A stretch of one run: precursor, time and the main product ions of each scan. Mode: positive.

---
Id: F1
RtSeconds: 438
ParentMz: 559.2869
masses: [111.113, 126.954, 136.048, 142.940, 238.076, 239.095, 271.151, 283.165, 285.276, 435.370, 439.346, 440.343, 454.330, 466.467, 526.336, 536.516, 557.325, 559.288]
heights: [6.6, 6.9, 6.7, 11.2, 7.3, 6.9, 8.3, 6.4, 7.0, 11.7, 12.3, 6.7, 7.6, 6.6, 8.0, 7.2, 6.4, 100.0]

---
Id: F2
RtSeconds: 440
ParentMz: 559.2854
masses: [158.996, 177.102, 217.071, 283.171, 285.286, 308.145, 313.204, 395.215, 439.346, 440.347, 455.336, 479.325, 479.390, 480.398, 510.789, 555.867, 557.329, 559.284]
heights: [11.0, 9.3, 13.9, 11.0, 10.6, 9.7, 11.0, 10.6, 10.1, 10.1, 9.3, 19.3, 26.7, 10.8, 9.7, 9.3, 25.9, 100.0]

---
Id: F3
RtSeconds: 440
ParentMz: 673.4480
masses: [210.122, 299.214, 375.295, 415.210, 419.230, 483.365, 589.584, 590.438, 590.498, 596.680, 603.313, 604.314, 605.314, 665.956, 670.383, 671.294, 671.385, 673.448]
heights: [14.7, 13.2, 14.9, 13.0, 15.9, 21.8, 13.0, 24.9, 12.0, 12.7, 89.5, 51.1, 24.0, 14.7, 13.9, 14.7, 12.7, 100.0]

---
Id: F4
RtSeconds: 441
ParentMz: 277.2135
masses: [121.072, 133.102, 212.787, 213.159, 219.211, 265.728, 275.194, 277.212]
heights: [7.7, 8.9, 5.8, 7.4, 7.9, 8.6, 8.6, 100.0]

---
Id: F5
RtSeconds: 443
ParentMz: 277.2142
masses: [76.919, 91.055, 107.082, 131.087, 135.078, 149.021, 161.091, 165.121, 167.106, 177.134, 177.855, 187.141, 193.157, 219.213, 220.202, 244.208, 261.219, 277.215]
heights: [7.6, 9.6, 6.9, 7.1, 8.7, 7.6, 6.7, 7.6, 9.9, 7.4, 7.7, 7.2, 8.4, 14.3, 6.7, 7.6, 21.5, 100.0]

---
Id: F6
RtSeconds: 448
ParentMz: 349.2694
masses: [124.167, 149.165, 175.994, 196.809, 236.127, 247.122, 253.156, 283.172, 293.169, 302.217, 315.222, 316.265, 329.194, 344.694, 347.144, 347.211, 347.258, 349.269]
heights: [6.6, 13.3, 12.0, 9.9, 8.7, 8.7, 8.2, 15.3, 10.2, 7.4, 11.7, 6.1, 11.5, 7.7, 9.7, 7.7, 24.0, 100.0]

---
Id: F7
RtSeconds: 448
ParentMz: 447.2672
masses: [119.845, 154.902, 298.128, 309.268, 318.119, 318.144, 323.259, 379.286, 380.282, 381.243, 381.294, 385.202, 404.416, 406.906, 429.283, 433.387, 444.223, 445.402]
heights: [32.9, 20.5, 25.5, 18.6, 19.9, 29.2, 22.4, 100.0, 23.0, 16.8, 19.3, 27.3, 18.6, 5.6, 22.4, 14.3, 11.8, 26.1]

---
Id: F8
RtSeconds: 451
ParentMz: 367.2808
masses: [129.882, 199.133, 277.248, 283.339, 292.076, 299.189, 300.203, 317.200, 325.212, 330.343, 337.204, 345.252, 350.173, 355.302, 365.144, 365.187, 365.267, 367.281]
heights: [6.1, 4.6, 11.1, 6.1, 7.3, 12.1, 9.6, 7.7, 7.1, 4.8, 4.4, 6.1, 6.5, 6.9, 15.6, 5.6, 10.7, 100.0]

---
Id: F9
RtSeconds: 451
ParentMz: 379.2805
masses: [85.889, 123.115, 171.998, 204.090, 226.286, 255.101, 300.151, 332.161, 343.306, 343.354, 358.196, 363.296, 376.321, 376.385, 377.262, 377.319, 377.390, 379.283]
heights: [5.3, 5.2, 6.7, 5.7, 5.7, 5.7, 6.6, 6.0, 5.3, 5.2, 6.3, 6.4, 48.6, 5.3, 6.2, 51.4, 6.2, 100.0]

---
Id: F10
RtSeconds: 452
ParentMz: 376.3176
masses: [157.979, 160.879, 217.751, 229.037, 248.246, 263.116, 270.254, 315.932, 323.813, 330.954, 337.935, 346.418, 353.185, 359.316, 368.248, 374.252, 374.288, 376.319]
heights: [3.8, 3.0, 3.6, 3.1, 3.7, 3.4, 3.2, 2.9, 3.7, 3.6, 5.0, 3.1, 4.1, 3.0, 3.2, 5.2, 4.5, 100.0]

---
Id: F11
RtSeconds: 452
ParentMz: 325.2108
masses: [93.070, 138.141, 199.133, 221.850, 252.896, 262.262, 272.089, 276.076, 282.285, 287.193, 287.279, 288.252, 290.880, 299.190, 318.701, 323.201, 323.248, 325.211]
heights: [5.8, 9.0, 6.5, 6.7, 4.1, 8.5, 5.8, 7.8, 3.5, 6.2, 6.5, 6.5, 6.3, 6.0, 8.8, 8.1, 6.2, 100.0]

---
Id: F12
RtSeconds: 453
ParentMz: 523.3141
masses: [133.091, 156.982, 235.137, 244.143, 255.887, 268.229, 273.187, 283.275, 320.865, 325.215, 330.310, 338.009, 382.268, 439.203, 456.828, 504.158, 515.849, 523.317]
heights: [19.6, 15.8, 11.4, 11.1, 12.0, 12.0, 12.0, 17.7, 13.0, 14.9, 10.4, 13.0, 17.1, 12.3, 12.3, 12.0, 14.9, 100.0]

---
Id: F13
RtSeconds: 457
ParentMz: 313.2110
masses: [111.061, 111.082, 133.104, 136.120, 175.944, 179.929, 182.893, 208.869, 212.828, 222.156, 234.226, 241.154, 251.225, 252.232, 311.136, 311.238, 311.287, 313.211]
heights: [6.8, 8.2, 7.0, 9.8, 6.2, 4.2, 7.2, 6.8, 6.4, 3.6, 5.8, 8.0, 6.2, 8.6, 10.0, 4.8, 8.2, 100.0]

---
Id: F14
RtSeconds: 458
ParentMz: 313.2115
masses: [77.934, 87.881, 90.061, 124.895, 158.963, 163.146, 165.076, 171.130, 205.973, 208.242, 219.208, 227.233, 232.213, 267.238, 268.226, 270.257, 300.151, 313.211]
heights: [15.5, 13.5, 10.6, 14.7, 10.6, 10.9, 11.7, 12.0, 10.3, 11.1, 10.9, 12.6, 11.7, 16.4, 10.6, 15.8, 14.4, 100.0]

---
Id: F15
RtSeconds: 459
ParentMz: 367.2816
masses: [117.104, 122.972, 145.063, 153.020, 221.826, 235.134, 267.158, 302.228, 315.211, 319.203, 325.208, 341.718, 350.117, 365.125, 365.183, 365.275, 365.311, 367.282]
heights: [7.0, 6.5, 10.7, 8.4, 6.8, 6.6, 6.5, 7.0, 7.9, 7.2, 6.3, 6.8, 8.0, 12.4, 6.5, 7.3, 6.8, 100.0]

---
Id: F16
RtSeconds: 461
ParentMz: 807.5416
masses: [111.040, 127.030, 166.065, 282.278, 311.094, 313.218, 372.261, 467.908, 551.276, 552.309, 738.472, 801.338, 803.881, 804.527, 805.304, 805.422, 805.510, 807.545]
heights: [6.8, 4.8, 5.0, 4.3, 5.8, 4.9, 5.7, 6.7, 4.7, 4.8, 6.1, 4.4, 4.6, 6.4, 5.8, 4.8, 7.1, 100.0]

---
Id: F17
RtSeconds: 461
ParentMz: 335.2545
masses: [88.972, 156.823, 200.872, 266.241, 273.239, 291.233, 292.225, 313.193, 315.264, 327.171, 333.177, 333.218, 333.245, 333.279, 335.257]
heights: [12.5, 13.8, 16.7, 8.0, 9.6, 12.2, 8.0, 14.1, 13.8, 13.2, 15.1, 8.7, 11.6, 10.0, 100.0]

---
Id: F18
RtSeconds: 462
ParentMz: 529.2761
masses: [142.940, 148.090, 156.153, 193.043, 251.227, 270.259, 297.274, 301.201, 319.291, 337.182, 347.170, 403.220, 410.309, 426.326, 487.161, 516.210, 527.333, 529.276]
heights: [9.3, 10.7, 12.1, 9.1, 9.3, 9.3, 9.6, 9.6, 8.9, 11.0, 9.1, 8.6, 9.1, 10.0, 10.3, 9.1, 9.3, 100.0]

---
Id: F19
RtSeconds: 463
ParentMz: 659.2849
masses: [175.134, 176.142, 314.217, 345.245, 351.235, 359.221, 391.233, 427.819, 516.340, 579.551, 631.978, 651.916, 656.424, 656.906, 656.947, 657.427, 657.493, 659.295]
heights: [62.4, 51.8, 49.4, 56.5, 69.4, 70.6, 48.2, 51.8, 67.0, 69.4, 77.6, 63.5, 50.6, 58.8, 49.4, 67.0, 52.9, 100.0]

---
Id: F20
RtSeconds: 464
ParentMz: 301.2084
masses: [113.060, 222.223, 241.253, 255.272, 257.254, 258.254, 259.263, 262.777, 268.914, 277.254, 299.188, 301.211]
heights: [26.5, 24.5, 12.7, 9.8, 22.1, 17.7, 26.0, 16.7, 16.7, 18.1, 22.1, 100.0]

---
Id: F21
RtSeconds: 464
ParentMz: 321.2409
masses: [139.905, 144.883, 257.232, 275.237, 279.227, 319.145, 319.217, 321.243]
heights: [28.1, 23.0, 25.3, 19.5, 17.2, 18.4, 10.3, 100.0]

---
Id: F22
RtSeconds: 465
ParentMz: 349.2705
masses: [121.100, 187.827, 219.877, 231.135, 255.027, 263.840, 280.892, 292.062, 293.035, 301.214, 302.099, 302.362, 310.059, 319.373, 333.210, 341.659, 347.258, 349.269]
heights: [6.9, 5.8, 8.5, 8.1, 9.0, 7.4, 7.1, 6.2, 3.2, 10.8, 3.0, 9.2, 8.5, 12.0, 9.2, 3.2, 32.0, 100.0]

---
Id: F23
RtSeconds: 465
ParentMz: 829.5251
masses: [242.928, 278.864, 351.223, 359.221, 363.341, 394.206, 398.251, 440.880, 493.577, 672.437, 702.963, 756.898, 759.923, 766.450, 826.427, 827.137, 827.457, 829.527]
heights: [6.6, 6.4, 11.8, 7.4, 7.6, 8.1, 6.4, 7.6, 7.6, 7.9, 8.6, 7.6, 6.7, 6.7, 6.7, 6.4, 6.7, 100.0]

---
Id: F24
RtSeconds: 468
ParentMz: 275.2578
masses: [119.029, 127.947, 128.127, 149.130, 219.199, 257.149, 257.247, 257.928, 258.184, 258.255, 259.256, 273.137, 273.193]
heights: [15.5, 6.1, 12.6, 19.1, 13.0, 5.4, 100.0, 4.3, 9.0, 13.0, 16.6, 11.2, 18.3]

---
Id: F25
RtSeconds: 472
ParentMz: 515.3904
masses: [182.810, 226.930, 239.238, 257.244, 265.241, 267.160, 354.244, 377.223, 378.395, 390.138, 427.382, 454.838, 455.288, 457.163, 496.362, 505.405, 513.345, 515.391]
heights: [3.4, 4.2, 3.1, 3.5, 3.7, 3.3, 3.0, 3.2, 3.2, 4.9, 3.1, 3.4, 3.1, 4.8, 3.1, 3.6, 5.1, 100.0]

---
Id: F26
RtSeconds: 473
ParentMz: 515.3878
masses: [107.941, 189.098, 210.113, 226.969, 232.128, 249.923, 331.167, 349.283, 370.454, 377.237, 395.226, 438.393, 451.825, 481.816, 495.347, 507.349, 513.341, 515.386]
heights: [19.5, 26.8, 17.7, 19.1, 20.0, 18.6, 25.5, 20.5, 17.7, 19.1, 19.5, 17.7, 20.5, 18.6, 18.2, 20.9, 30.4, 100.0]

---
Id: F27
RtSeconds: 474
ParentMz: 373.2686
masses: [203.177, 234.292, 260.270, 265.254, 275.266, 284.341, 327.223, 356.082, 371.159, 371.665, 373.272]
heights: [10.5, 1.7, 9.1, 9.9, 12.1, 1.7, 14.3, 10.2, 8.5, 7.4, 100.0]

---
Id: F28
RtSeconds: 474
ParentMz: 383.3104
masses: [130.998, 148.043, 173.803, 210.179, 217.050, 240.227, 270.738, 285.157, 286.160, 288.281, 314.197, 322.314, 327.212, 338.345, 339.333, 349.201, 381.298, 383.310]
heights: [8.4, 8.0, 8.4, 8.0, 7.1, 9.9, 7.5, 6.9, 9.1, 8.8, 8.4, 15.4, 7.3, 37.3, 15.4, 10.4, 14.8, 100.0]

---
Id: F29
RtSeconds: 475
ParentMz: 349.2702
masses: [131.956, 141.935, 154.842, 191.096, 202.135, 248.999, 291.229, 305.221, 306.258, 306.690, 307.248, 343.830, 346.114, 347.186, 347.250, 349.271]
heights: [4.8, 3.5, 4.1, 3.4, 2.6, 3.4, 3.9, 3.4, 5.1, 3.7, 4.8, 2.3, 1.9, 4.5, 14.4, 100.0]

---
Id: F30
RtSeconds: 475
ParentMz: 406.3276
masses: [125.115, 132.987, 211.254, 221.174, 236.161, 299.907, 312.148, 327.228, 337.957, 346.203, 346.733, 347.181, 356.240, 360.326, 361.325, 391.335, 404.788, 406.330]
heights: [4.6, 5.5, 6.0, 5.5, 4.7, 5.2, 4.5, 4.0, 4.1, 4.5, 5.3, 5.5, 4.0, 13.9, 10.8, 5.2, 4.1, 100.0]

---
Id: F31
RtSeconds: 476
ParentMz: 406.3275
masses: [153.109, 195.143, 206.157, 250.182, 255.209, 273.085, 283.269, 321.201, 336.167, 358.313, 360.301, 360.324, 361.327, 362.076, 362.306, 389.177, 404.212, 406.330]
heights: [7.6, 11.1, 7.4, 12.1, 10.0, 9.2, 9.0, 10.9, 8.2, 7.8, 8.0, 13.9, 8.8, 8.0, 9.4, 8.4, 9.8, 100.0]

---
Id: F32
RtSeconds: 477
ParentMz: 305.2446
masses: [138.998, 177.165, 182.221, 189.159, 206.986, 233.836, 238.906, 249.223, 263.129, 263.152, 272.891, 285.138, 285.222, 289.138, 303.180, 305.244]
heights: [17.5, 14.2, 15.2, 12.9, 13.6, 9.1, 10.4, 11.7, 7.8, 21.4, 8.7, 13.9, 11.0, 14.6, 11.7, 100.0]

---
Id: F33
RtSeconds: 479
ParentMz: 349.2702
masses: [108.855, 134.828, 191.851, 201.110, 208.259, 226.978, 251.894, 256.977, 257.239, 261.138, 284.839, 285.034, 306.251, 308.946, 345.300, 347.178, 347.257, 349.271]
heights: [3.9, 3.3, 4.5, 2.9, 5.7, 5.6, 5.6, 2.9, 7.4, 5.6, 2.9, 6.2, 5.2, 5.7, 3.2, 4.8, 18.6, 100.0]

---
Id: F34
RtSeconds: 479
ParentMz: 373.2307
masses: [118.134, 134.103, 137.956, 177.937, 185.040, 198.020, 287.847, 301.206, 301.236, 303.114, 319.231, 326.193, 369.816, 371.164, 371.222, 371.253, 371.310, 373.232]
heights: [4.9, 5.6, 8.9, 5.6, 4.1, 5.2, 7.9, 6.2, 4.9, 6.2, 6.0, 5.7, 4.1, 4.8, 4.1, 3.8, 6.7, 100.0]

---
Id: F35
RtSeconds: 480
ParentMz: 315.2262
masses: [77.092, 109.096, 111.120, 155.112, 163.808, 177.213, 196.892, 219.809, 244.252, 246.140, 249.160, 271.264, 272.265, 273.270, 309.240, 313.087, 313.285, 315.227]
heights: [4.6, 6.0, 6.9, 5.0, 3.4, 4.3, 4.6, 2.6, 5.9, 3.9, 5.5, 5.1, 25.7, 6.7, 6.3, 4.1, 16.1, 100.0]

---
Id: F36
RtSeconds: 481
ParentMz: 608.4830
masses: [92.955, 97.024, 106.069, 173.154, 237.223, 295.084, 310.315, 315.229, 325.201, 327.223, 328.219, 351.265, 442.232, 499.601, 557.593, 606.455, 606.556, 608.484]
heights: [15.2, 12.2, 12.7, 10.9, 13.7, 9.9, 15.7, 9.9, 9.4, 34.2, 10.6, 9.6, 10.9, 12.2, 11.9, 23.5, 10.1, 100.0]

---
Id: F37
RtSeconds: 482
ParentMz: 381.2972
masses: [88.107, 202.908, 213.109, 227.134, 259.147, 271.085, 278.276, 315.227, 316.218, 329.955, 341.203, 347.893, 363.329, 366.333, 367.274, 375.212, 379.325, 381.298]
heights: [8.1, 7.7, 10.8, 5.5, 5.3, 8.1, 6.6, 38.9, 9.9, 5.1, 8.6, 7.7, 9.7, 9.4, 7.5, 8.6, 7.3, 100.0]

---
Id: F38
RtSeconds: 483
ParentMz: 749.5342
masses: [134.999, 175.155, 292.090, 315.236, 327.226, 384.300, 403.312, 423.320, 483.404, 625.376, 687.411, 733.279, 745.482, 745.591, 746.972, 747.439, 747.500, 749.537]
heights: [6.1, 6.0, 6.1, 6.4, 7.6, 6.4, 6.0, 6.6, 6.0, 8.2, 5.7, 8.5, 6.0, 7.2, 5.3, 6.8, 7.6, 100.0]

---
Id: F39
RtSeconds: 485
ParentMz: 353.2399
masses: [99.064, 131.092, 145.995, 177.900, 253.106, 271.243, 295.291, 310.270, 313.300, 314.287, 315.235, 315.272, 331.302, 332.299, 351.165, 351.206, 351.282, 353.241]
heights: [57.8, 32.6, 28.9, 38.5, 24.4, 26.7, 29.6, 32.6, 32.6, 37.8, 44.4, 28.1, 46.7, 25.9, 42.2, 25.9, 84.4, 100.0]

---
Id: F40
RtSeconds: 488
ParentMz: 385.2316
masses: [182.025, 271.138, 287.131, 315.230, 316.230, 317.076, 323.244, 327.149, 340.039, 340.310, 342.863, 347.229, 347.326, 367.323, 383.271, 383.296, 383.341, 385.235]
heights: [13.4, 16.0, 10.8, 25.3, 18.2, 8.2, 10.0, 17.5, 10.8, 16.4, 11.9, 12.6, 13.0, 20.8, 17.5, 17.5, 14.1, 100.0]

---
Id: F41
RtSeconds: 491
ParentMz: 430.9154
masses: [135.987, 155.177, 165.076, 226.952, 227.956, 228.829, 229.015, 294.946, 316.884, 362.931, 364.993, 388.858, 406.371, 412.322, 428.309, 428.338, 429.311, 429.356]
heights: [17.6, 16.1, 19.7, 100.0, 16.6, 16.1, 14.5, 22.3, 17.6, 17.6, 29.0, 14.0, 12.4, 7.3, 13.5, 19.7, 20.2, 18.7]

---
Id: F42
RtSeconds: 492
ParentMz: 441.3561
masses: [199.110, 239.179, 268.793, 306.895, 329.236, 335.984, 342.251, 375.266, 398.414, 401.048, 406.310, 414.455, 435.335, 439.342, 441.353]
heights: [5.7, 7.8, 7.4, 5.5, 5.7, 9.0, 7.2, 7.0, 7.8, 10.0, 1.8, 2.3, 4.9, 10.7, 100.0]

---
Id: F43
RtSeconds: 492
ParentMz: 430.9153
masses: [90.977, 115.037, 126.159, 226.953, 227.944, 234.225, 270.993, 271.150, 317.937, 362.931, 363.287, 412.027, 413.333, 428.230, 428.366, 429.335]
heights: [17.9, 24.7, 26.5, 100.0, 27.1, 16.7, 17.3, 25.9, 25.9, 17.3, 20.4, 19.8, 30.9, 29.6, 16.7, 31.5]

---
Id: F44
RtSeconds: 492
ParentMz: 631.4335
masses: [158.958, 319.163, 362.924, 430.909, 431.912, 498.873, 498.912, 511.405, 584.385, 586.446, 610.689, 610.979, 611.378, 623.390, 628.070, 628.599, 629.063, 631.436]
heights: [29.0, 30.3, 94.5, 50.3, 27.6, 30.3, 30.3, 26.2, 35.2, 33.1, 37.9, 28.3, 38.6, 29.7, 38.6, 30.3, 31.7, 100.0]

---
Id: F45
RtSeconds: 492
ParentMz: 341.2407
masses: [168.143, 221.227, 240.233, 267.284, 275.111, 277.814, 280.285, 295.247, 297.975, 299.165, 302.227, 313.252, 339.169, 341.238]
heights: [9.7, 15.0, 9.7, 8.2, 3.9, 11.3, 10.5, 6.1, 6.6, 7.9, 6.1, 11.3, 10.8, 100.0]

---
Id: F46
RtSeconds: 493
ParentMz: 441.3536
masses: [109.094, 253.007, 267.955, 329.248, 331.121, 331.237, 341.236, 343.914, 375.297, 380.396, 386.371, 386.715, 395.991, 403.848, 405.233, 416.773, 439.343, 441.353]
heights: [2.5, 3.7, 4.1, 3.3, 4.2, 2.8, 3.4, 2.9, 3.0, 3.2, 3.6, 4.3, 3.0, 1.8, 4.9, 3.5, 3.8, 100.0]

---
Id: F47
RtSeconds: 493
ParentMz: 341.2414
masses: [225.897, 273.170, 321.318, 337.807, 338.327, 339.192, 339.294, 339.338, 341.244]
heights: [20.4, 17.2, 17.7, 14.0, 17.2, 17.2, 39.3, 22.0, 100.0]

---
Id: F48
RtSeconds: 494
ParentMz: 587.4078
masses: [142.935, 263.081, 300.193, 369.735, 406.087, 483.373, 484.357, 501.935, 507.354, 516.233, 523.899, 542.410, 569.518, 584.381, 584.665, 585.363, 585.532, 587.413]
heights: [11.4, 11.7, 11.7, 9.6, 11.7, 9.3, 12.7, 13.0, 11.4, 10.1, 9.0, 10.9, 9.6, 10.3, 14.3, 16.2, 11.9, 100.0]

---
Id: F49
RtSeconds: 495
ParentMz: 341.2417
masses: [122.104, 281.289, 281.710, 283.158, 301.208, 322.961, 323.298, 341.240]
heights: [35.0, 25.0, 28.6, 41.4, 26.4, 25.7, 32.2, 100.0]

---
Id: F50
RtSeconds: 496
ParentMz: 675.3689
masses: [101.949, 243.943, 264.131, 265.099, 309.943, 437.781, 495.334, 555.419, 555.475, 556.418, 557.456, 576.956, 604.503, 609.406, 610.380, 654.718, 672.915, 675.373]
heights: [13.5, 16.0, 16.4, 17.9, 14.5, 13.2, 14.5, 16.0, 14.5, 19.8, 16.0, 12.6, 13.2, 12.6, 17.9, 13.5, 21.4, 100.0]

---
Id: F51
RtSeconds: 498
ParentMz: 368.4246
masses: [109.100, 109.127, 110.943, 151.145, 153.128, 218.969, 251.238, 325.197, 329.229, 330.245, 349.339, 366.154, 368.424]
heights: [9.6, 10.7, 9.9, 9.6, 10.5, 11.8, 12.4, 9.1, 10.2, 13.2, 12.4, 9.4, 100.0]

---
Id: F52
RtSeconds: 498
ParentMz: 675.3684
masses: [226.945, 226.987, 241.899, 268.966, 331.182, 379.261, 402.876, 409.982, 555.433, 557.428, 595.470, 637.473, 642.457, 650.839, 659.898, 672.112, 673.377, 675.373]
heights: [13.1, 14.6, 11.9, 16.4, 12.8, 12.5, 12.8, 15.5, 33.4, 13.4, 14.6, 12.5, 13.4, 11.9, 15.2, 13.4, 12.2, 100.0]

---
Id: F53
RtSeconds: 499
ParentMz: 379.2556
masses: [216.857, 240.046, 243.947, 252.868, 257.274, 262.894, 271.246, 274.182, 305.179, 339.911, 345.016, 373.449, 376.303, 377.220, 379.259]
heights: [25.4, 27.0, 22.2, 32.5, 43.7, 22.2, 33.3, 26.2, 25.4, 34.9, 41.3, 21.4, 40.5, 15.9, 100.0]

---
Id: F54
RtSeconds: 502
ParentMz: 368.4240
masses: [177.163, 270.215, 271.886, 280.125, 292.746, 295.183, 326.904, 329.258, 330.238, 355.073, 365.309, 366.318, 368.423]
heights: [12.6, 5.3, 5.3, 3.0, 7.6, 9.1, 10.1, 12.1, 6.8, 8.3, 7.3, 7.3, 100.0]

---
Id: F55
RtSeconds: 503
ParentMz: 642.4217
masses: [103.072, 302.702, 312.363, 330.242, 378.191, 434.992, 504.328, 542.651, 597.361, 625.575, 633.144, 639.643, 639.950, 639.969, 640.044, 640.436, 640.512, 642.420]
heights: [10.9, 8.0, 13.9, 6.7, 9.5, 8.8, 8.6, 9.3, 9.1, 9.9, 8.0, 6.9, 12.0, 13.9, 11.8, 10.7, 6.9, 100.0]

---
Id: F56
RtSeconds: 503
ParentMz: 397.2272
masses: [165.793, 279.184, 287.154, 288.093, 319.035, 329.242, 330.241, 334.756, 335.091, 355.148, 359.289, 369.382, 389.063, 395.136, 395.316, 395.329, 395.421, 397.228]
heights: [14.3, 20.6, 11.1, 26.5, 14.8, 100.0, 38.6, 10.1, 24.9, 20.1, 22.8, 17.5, 21.7, 18.0, 19.6, 27.0, 16.9, 21.2]

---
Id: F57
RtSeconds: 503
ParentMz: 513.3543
masses: [131.046, 242.935, 284.265, 285.800, 297.222, 342.178, 346.244, 396.284, 397.268, 455.306, 465.157, 494.441, 495.454, 498.472, 510.331, 511.337, 511.406, 513.359]
heights: [44.7, 24.4, 41.5, 27.6, 31.7, 25.2, 29.3, 25.2, 30.1, 24.4, 33.3, 26.0, 35.8, 36.6, 35.8, 34.2, 24.4, 100.0]

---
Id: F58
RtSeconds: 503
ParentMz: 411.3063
masses: [98.941, 105.065, 166.198, 195.170, 299.194, 302.847, 329.240, 349.213, 359.256, 396.383, 406.295, 409.213, 409.282, 411.308]
heights: [3.0, 4.9, 17.8, 14.9, 12.4, 15.8, 18.3, 23.8, 13.4, 21.3, 23.8, 13.4, 14.4, 100.0]

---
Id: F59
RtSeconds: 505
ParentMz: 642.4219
masses: [107.013, 148.997, 193.185, 263.117, 265.148, 267.165, 274.149, 337.132, 346.241, 433.827, 468.460, 506.298, 619.661, 639.953, 640.393, 640.627, 640.720, 642.422]
heights: [7.1, 10.7, 8.5, 7.6, 8.1, 6.2, 7.1, 6.4, 7.1, 7.8, 6.8, 7.6, 11.4, 14.6, 8.0, 12.0, 8.5, 100.0]

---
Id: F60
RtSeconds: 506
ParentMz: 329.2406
masses: [137.132, 224.240, 242.160, 255.149, 263.120, 272.214, 285.276, 286.292, 290.120, 290.320, 293.217, 296.878, 327.214, 329.244]
heights: [15.9, 16.6, 14.6, 14.6, 16.3, 16.9, 13.9, 10.2, 3.1, 5.8, 18.3, 6.4, 11.2, 100.0]

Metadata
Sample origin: Homo sapiens
MS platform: maXis
Study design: Skin swab samples were collected from 17 facial spots of one volunteer every day for 10 days to map the skin surface chemistry over time. Beauty products used by the subject were also analysed to relate skin molecules to product exposure.
Preparation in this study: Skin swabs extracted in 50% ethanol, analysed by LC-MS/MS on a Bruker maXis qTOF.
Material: facial skin swab
Time: day 7
Study: 3D molecular analysis of skin surface Time Course -man-Face. MS/MS Data
Repository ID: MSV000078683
